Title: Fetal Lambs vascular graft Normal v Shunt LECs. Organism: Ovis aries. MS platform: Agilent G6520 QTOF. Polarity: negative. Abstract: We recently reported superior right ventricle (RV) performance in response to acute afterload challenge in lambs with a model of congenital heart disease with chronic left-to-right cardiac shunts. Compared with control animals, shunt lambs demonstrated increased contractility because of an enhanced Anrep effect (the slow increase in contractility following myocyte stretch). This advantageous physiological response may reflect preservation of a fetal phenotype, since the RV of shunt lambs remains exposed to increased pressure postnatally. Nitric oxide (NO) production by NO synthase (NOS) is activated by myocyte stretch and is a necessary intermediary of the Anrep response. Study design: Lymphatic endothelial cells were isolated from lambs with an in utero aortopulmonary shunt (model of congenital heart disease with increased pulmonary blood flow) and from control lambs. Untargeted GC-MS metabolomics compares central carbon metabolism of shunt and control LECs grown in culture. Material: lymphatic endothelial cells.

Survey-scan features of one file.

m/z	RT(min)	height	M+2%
408.859	0.17	1.7e3	-
203.018	0.21	1.5e3	-
192.885	0.42	1.6e3	-
192.993	0.46	2.0e3	-
436.862	0.46	1.4e3	-
235.001	0.47	3.4e3	-
182.962	0.47	1.4e3	-
202.986	0.49	1.6e3	-
252.903	0.51	1.9e3	-
194.938	0.52	1.4e3	-
247.061	0.54	1.7e3	-
182.964	0.54	1.6e3	-
412.847	0.54	1.5e3	-
129.091	0.56	1.6e3	-
997.012	0.57	1.8e3	-
187.008	0.64	2.4e3	-
227.202	0.66	1.9e3	-
438.854	0.67	1.6e3	-
291.200	0.72	1.5e3	-
218.924	0.74	1.8e3	-
252.902	0.74	1.6e3	-
243.968	0.76	1.6e3	-
304.990	0.79	1.9e3	-
361.010	0.79	1.4e3	-
193.031	0.82	2.3e3	-
121.034	0.82	1.6e3	-
436.861	0.82	1.4e3	-
207.010	0.86	5.4e3	-
305.220	0.86	1.5e3	-
304.987	0.87	1.7e3	-
194.938	0.92	1.4e3	-
235.034	0.94	2.5e3	-
235.001	0.97	3.8e3	-
164.998	0.99	1.4e3	-
194.936	1.07	1.5e3	-
233.045	1.11	2.3e3	-
228.935	1.17	1.4e3	-
706.993	1.22	1.5e3	-
235.010	1.27	4.0e3	-
294.905	1.29	1.5e3	-
